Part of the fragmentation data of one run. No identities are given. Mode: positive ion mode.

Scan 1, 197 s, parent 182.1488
182.1502:100 136.1353:24 80.0611:22 153.1687:16 138.0977:13 152.1209:12 164.0990:11 140.0935:10 94.0839:9 153.1290:9 133.0986:9 126.0806:9 86.1123:8 165.1273:8 112.1059:7 160.0817:7 163.1224:7 124.0895:7 137.1378:7 137.1562:7 87.0696:6 129.0567:6 151.1044:6 140.9737:5 97.9884:5 125.0876:5 139.1570:5 158.0764:4 154.1692:4 123.1107:3 98.0099:3 108.0590:3

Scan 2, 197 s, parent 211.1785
211.1788:100 86.1099:14 138.1516:5 154.1003:4 114.1103:3 183.1785:3 169.0975:2 193.1041:2 98.0746:2 184.1899:1 194.1484:1 170.1070:1 187.1007:1 167.0824:1 113.0831:1 192.0999:1 100.0910:1 155.1796:1 95.0840:1 155.1067:1 122.1000:1 190.1211:1 99.0762:1 110.1217:1 115.0733:1 185.1123:1 94.0802:1 98.0055:1 156.1060:1 168.1036:1 193.1273:1 97.1185:1 153.0862:1 167.1676:1 181.0558:1

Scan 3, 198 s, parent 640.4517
287.1973:100 326.2631:80 211.1792:75 192.1076:70 412.2651:63 220.1081:57 315.1971:55 183.1793:41 360.2516:30 525.3676:18 202.0941:17 288.2033:17 221.1117:13 327.2640:13 116.0879:13 154.1487:10 86.1104:10 413.2697:9 184.1826:9 497.3725:8 316.2019:8 212.1776:7 526.3693:6 245.1532:6 146.0915:6 230.1509:5 174.0980:5 215.1727:5 328.2826:5 120.0997:4 175.1004:4 638.4116:4 182.1426:4 263.1800:4 269.1838:4 361.2519:4

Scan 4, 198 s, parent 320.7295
192.1061:100 287.1953:96 116.0876:81 220.1096:67 315.1965:65 269.1822:23 147.0779:22 288.1964:20 119.0848:20 221.1383:17 174.0883:15 146.0920:14 86.1107:13 202.0951:12 209.1645:12 247.2258:12 231.1283:10 117.0869:10 166.0845:9 218.1240:9 295.2497:9 88.0532:9 114.1116:9 316.1960:9 153.0940:8 214.1433:8 296.2127:8 307.1797:8 151.1456:8 263.1835:8 158.0173:7 172.1122:7 233.1425:7 245.1286:7 289.1969:7 297.1600:7

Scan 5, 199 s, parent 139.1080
139.1075:100 121.0934:65 109.0945:6 83.0589:4 78.0496:3 93.0644:3 108.0807:3 122.0946:2

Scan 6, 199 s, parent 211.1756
211.1756:100 86.1085:20 193.1081:7 98.0746:5 154.0971:5 169.1006:5 183.1784:5 114.1062:4 167.0851:3 127.1049:2 128.0881:2 138.1541:2 194.1041:2 184.1817:1 170.1077:1 140.0676:1 151.1756:1 115.0720:1 195.1620:1 148.1023:1 155.1797:1 171.0670:1 175.1444:1 192.1050:1 137.1330:1 167.0486:1 189.0320:1 95.0878:1 98.1131:1 124.1256:1 177.0827:1 205.0105:1 208.1242:1 166.1500:1 81.0434:1 122.0988:1

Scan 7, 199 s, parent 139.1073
139.1069:100 121.0935:37 109.0909:25 122.0977:6 107.0763:5 96.0832:5 110.0868:5 120.0863:3 123.1030:2 97.0898:2 108.0845:2 92.0615:2

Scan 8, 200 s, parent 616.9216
279.2083:100 344.2304:89 251.2101:43 227.1347:37 180.1265:35 307.2083:34 404.2794:30 223.2129:21 199.1360:16 280.2132:14 182.1421:13 345.2350:13 86.1058:12 252.2141:10 84.0560:9 101.0839:8 229.1827:8 326.2214:8 195.1389:8 308.2113:8 583.3967:7 230.1481:7 445.3084:7 390.2897:7 129.0826:7 381.2840:7 229.1511:7 116.0841:7 228.1320:6 120.0977:6 183.1425:6 118.1040:6 182.1847:6 405.2771:6 245.1467:5 245.1595:5

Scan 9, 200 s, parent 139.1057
139.1055:100 121.0929:29 109.0916:13 110.1004:4 108.0803:3 121.0686:2 97.0910:2 122.0979:2 94.0407:2 102.9618:2

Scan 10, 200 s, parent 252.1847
130.0826:100 252.1844:55 123.1085:47 131.0873:7 195.1697:4 124.1142:4 135.1078:3 144.1027:2 209.0781:2 228.1075:2 225.0713:2 122.0389:2 181.1106:2 94.0409:2 138.0950:2 158.1162:2 212.1745:2 177.1266:2 123.9823:2 115.0708:2 145.1070:2 205.1214:2 205.1647:2 211.1707:1 192.0630:1 219.1115:1 227.1135:1 204.1124:1 208.1392:1 217.0858:1 167.1436:1 128.9490:1 177.0551:1 180.1070:1 235.1341:1

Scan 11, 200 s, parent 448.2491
448.2490:100 216.1321:41 207.1406:28 144.0987:27 420.2500:27 130.0804:25 170.1199:25 229.1895:22 289.1545:21 229.1290:21 156.1002:20 188.0955:20 131.0848:19 206.1480:19 132.0989:19 255.1448:19 183.1190:18 168.0996:17 169.0965:17 120.0963:17 215.1110:17 245.1586:16 130.0974:14 402.2356:14 178.1049:13 298.2054:13 299.1653:11 407.7076:11 430.2425:11 103.0712:11 218.1423:11 446.2722:11 173.0853:10 155.0931:10 172.1047:10 230.1284:9

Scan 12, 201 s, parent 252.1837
130.0814:100 252.1834:98 123.1071:74 218.1326:8 121.0676:8 125.0483:7 149.1520:7 212.1367:7 193.1237:6 146.1085:6 194.1543:6 195.1291:6 208.1953:6 110.0837:5 120.0960:5 122.0989:5 135.0845:5 159.0528:5 198.1527:5 83.0947:5 166.0831:5 190.0868:5 86.1074:5 130.0427:5 173.1049:5 219.1125:5 225.2057:5 248.1550:5 131.0853:5 108.0542:4 145.0847:4 190.1553:4

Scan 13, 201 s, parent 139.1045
139.1040:100 121.0908:41 109.0880:11 122.0991:5 95.0589:4 108.0781:3 110.1012:3 95.0788:3 121.0444:3 93.0817:2 108.9107:2

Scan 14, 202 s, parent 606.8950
230.1431:100 136.0921:46 344.2283:40 365.2655:26 155.1007:22 217.1604:20 245.1569:14 154.1395:14 120.0955:13 337.2646:13 199.1328:12 583.3947:10 227.1304:10 183.1713:9 472.3073:9 86.1067:9 345.2291:9 594.4015:8 455.3214:8 182.1402:7 253.2259:7 213.1114:7 137.0921:7 101.0826:7 231.1418:6 338.2718:6 281.2177:6 342.2307:5 133.0759:5 127.1004:5 366.2646:5 584.4096:5 246.1618:5 119.0629:4 84.0539:4 229.1781:4

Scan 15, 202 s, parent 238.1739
238.1751:100 178.1452:94 148.0936:34 126.0709:16 93.0717:13 150.1494:13 146.0511:12 137.1206:12 150.0992:11 223.0888:11 197.1511:10 203.1033:10 119.1059:10 166.1040:10 179.1362:10 145.1199:9 177.1467:9 196.1431:9 136.1232:8 193.1105:7 191.1711:7 143.0155:6 162.1125:5

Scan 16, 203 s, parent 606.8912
230.1415:100 136.0915:82 344.2223:79 365.2620:40 583.3867:35 155.1004:32 154.1373:26 183.1718:26 231.1440:24 281.2196:23 217.1618:22 584.3998:22 472.2978:20 455.3167:19 229.1808:19 182.1399:17 245.1552:17 342.2224:17 345.2242:15 199.1340:15 594.3923:14 183.1390:13 137.0961:12 252.1659:12 337.2672:11 84.0528:11 265.1917:11 86.1055:10 213.1110:10 229.1522:9 215.1597:9 167.1374:9 127.1015:8 227.1235:8 120.0896:8 244.1610:8

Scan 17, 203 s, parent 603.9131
230.1405:100 136.0909:77 344.2232:63 154.1410:35 583.3899:33 227.1314:21 182.1406:21 245.1554:21 217.1590:20 337.2643:18 86.1057:17 213.1082:16 195.1361:16 155.0981:16 120.0930:15 342.2230:14 126.0699:14 585.3978:14 455.3228:14 365.2657:13 281.2192:13 252.1702:12 183.1779:12 584.3900:11 251.2050:11 229.1747:11 152.1263:10 229.1436:10 472.2805:10 116.0843:9 456.3222:9 602.3007:9 368.2646:9 366.2617:9 218.1630:9 345.2259:9

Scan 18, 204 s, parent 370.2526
273.1643:100 229.1801:81 301.1644:70 178.0798:40 206.0785:33 183.1694:14 86.1050:12 160.0674:12 302.1662:11 274.1676:10 211.1686:9 230.1838:7 188.0660:6 207.0793:4 132.1178:4 217.0943:4 161.0724:3 179.0805:2 116.0823:2 189.0687:2 132.0676:2 255.1524:2 303.1770:2 231.1866:2 120.0946:1 184.1710:1 87.1085:1 186.1209:1 242.1714:1 208.0828:1 133.0534:1 185.1788:1 194.1378:1 256.2750:1 85.9035:1

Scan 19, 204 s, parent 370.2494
273.1622:100 301.1604:80 229.1782:79 178.0795:49 206.0772:38 183.1678:16 86.1041:15 274.1664:14 302.1640:11 160.0683:9 188.0636:7 211.1682:7 230.1823:6 179.0817:6 132.1174:5 207.0791:4 242.1622:4 132.0685:3 231.1819:3 255.1540:2 217.0903:2 303.1726:2 205.0940:2 133.0511:2 184.1799:2 275.1687:1 136.0602:1 133.0746:1 189.0665:1 225.1319:1 341.1320:1

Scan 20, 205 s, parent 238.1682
178.1415:100 238.1696:92 136.1241:27 148.0931:18 113.1086:9 123.0846:9 213.9436:8 151.1582:8 165.9887:8 130.0752:7 192.1087:7 110.0733:6 94.0692:6 199.9395:6 155.0999:6 179.1374:5 120.0912:4 177.0269:4 183.1168:4 179.1174:4

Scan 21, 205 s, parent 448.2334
188.0893:100 448.2346:52 146.0750:25 144.0955:22 130.0779:20 420.2441:15 169.0929:14 319.1786:13 170.0742:9 170.1130:9 273.1644:8 156.0969:8 168.0957:7 421.2391:7 317.1488:7 258.1440:6 132.0951:6 129.0818:5 136.0951:5 116.0826:5 274.1674:5 189.0969:5 255.1371:5 374.2173:5 118.0773:5 402.2242:5 216.1191:4 120.0922:4 404.2428:4 115.0592:4 179.1238:4 209.1321:4 167.0930:4 184.1128:4 182.1173:4 117.0868:4

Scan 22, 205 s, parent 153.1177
153.1167:100 135.1018:30 123.1137:19 131.0590:14 113.9736:13 110.0713:12 108.0660:12 122.0949:12 151.0568:11 107.0701:9 111.1003:7 114.0659:7 109.0873:5

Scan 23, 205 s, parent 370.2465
273.1609:100 229.1770:73 301.1595:60 178.0763:42 206.0768:27 183.1656:21 86.1042:18 302.1617:15 274.1612:14 211.1643:10 230.1818:9 269.1596:8 188.0639:7 160.0627:6 217.0929:4 132.0699:4 179.0834:4 205.0964:4 156.0951:3 129.1113:3 275.1623:3 225.1813:3 160.0892:3 212.1727:3 190.0753:2 184.1675:2 368.2416:2 208.1171:2 259.3048:2 172.0875:2 255.1571:2 297.1878:2 232.1913:2 116.0803:2 216.0951:2 153.0118:2

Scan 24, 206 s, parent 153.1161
153.1163:100 123.1017:42 135.1036:26 82.0731:11 104.0202:10 110.0697:9 126.1159:9 110.0969:8 84.0483:7 125.0729:7 136.1006:6 111.0618:6 127.1316:4 122.0930:4

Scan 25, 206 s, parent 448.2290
188.0885:100 448.2310:60 86.1045:20 156.0978:18 146.0755:15 155.0894:14 193.1159:14 317.1440:14 307.1708:13 420.2218:13 273.1602:12 183.1091:12 115.0644:11 135.0686:11 120.0921:11 446.2853:11 84.0903:10 319.1747:10 117.0716:10 205.1122:10 446.2118:9 228.1127:9 274.8659:9 289.2165:9 188.1749:9 221.1471:9 265.1216:9 257.0621:9 308.2552:8 318.1517:8 347.2057:8 236.1726:8 320.1411:8 374.2213:8 81.0504:8 134.1109:8

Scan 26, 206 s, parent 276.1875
150.0712:100 274.2991:58 104.0606:57 133.0420:19 151.0714:14 127.1192:12 144.0931:10 228.1805:10 230.1762:7 130.0597:6 229.1562:6 173.0939:6 134.0473:5 276.1913:5 172.0919:4 229.1896:4 76.9749:4 120.0966:4 136.0849:4 200.1607:4 205.0816:4 251.1563:4 256.2823:4 264.1478:4 117.0654:4 96.0497:4 135.0403:4 150.0341:4 95.0934:3 258.1808:3 231.1083:3 91.0619:3 232.1319:3 166.1018:3 252.1625:3 83.0544:3

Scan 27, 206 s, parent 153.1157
153.1150:100 123.1033:27 135.1018:19 111.0641:8 108.0939:8 91.0698:7 148.0237:7 135.0784:6 122.0924:5 109.0971:5 111.0944:3

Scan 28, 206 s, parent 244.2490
198.2399:100 120.0910:49 201.1565:31 199.2438:26 154.0844:17 244.2459:17 133.0890:15 98.0669:12 159.1037:12 147.1421:11 154.1382:9 229.0476:9 217.1544:8 152.0819:8 197.1478:7 99.0531:7 198.1560:7 118.0749:7 86.1007:6 132.1047:6 191.1273:6 181.1013:6 168.0309:5 172.1259:5 128.0567:5 131.0818:5 142.0668:5 205.1082:5 214.1232:5 224.0432:5 93.0771:4 131.0577:4 153.0757:4

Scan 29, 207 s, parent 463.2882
299.1667:100 193.1139:87 229.1757:45 120.0893:36 399.2383:23 383.2657:16 244.1512:15 86.1028:14 245.1478:14 271.1669:13 156.1160:12 119.0543:10 279.1988:10 300.1709:10 132.1133:10 215.1488:9 230.1751:9 263.1594:8 251.1217:7 194.1146:7 461.3218:7 400.2636:7 460.2643:7 189.1074:7 294.2173:7 289.2121:6 123.1032:6 200.0793:6 144.0948:6 342.1634:6 181.1537:6 278.1645:6 131.0714:6 151.1011:6 315.2162:5 369.2005:5

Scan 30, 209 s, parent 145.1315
145.1313:100 103.0825:56 89.0658:52 97.1066:14 122.0315:12 125.1030:12 83.0873:11 84.9653:9 143.0832:7 127.0847:7 107.0795:7 121.0916:6 134.8702:6 83.0534:6 120.9893:6 75.0461:6 104.0150:5 115.0833:4 120.9520:4 87.0474:4

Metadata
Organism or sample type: Escherichia coli
Mass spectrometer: maXis 4G
Material: culture supernatant
Medium: tryptic soy broth
Extract: solid-phase extraction, methanol eluate
Project: AMG Bloom Attack
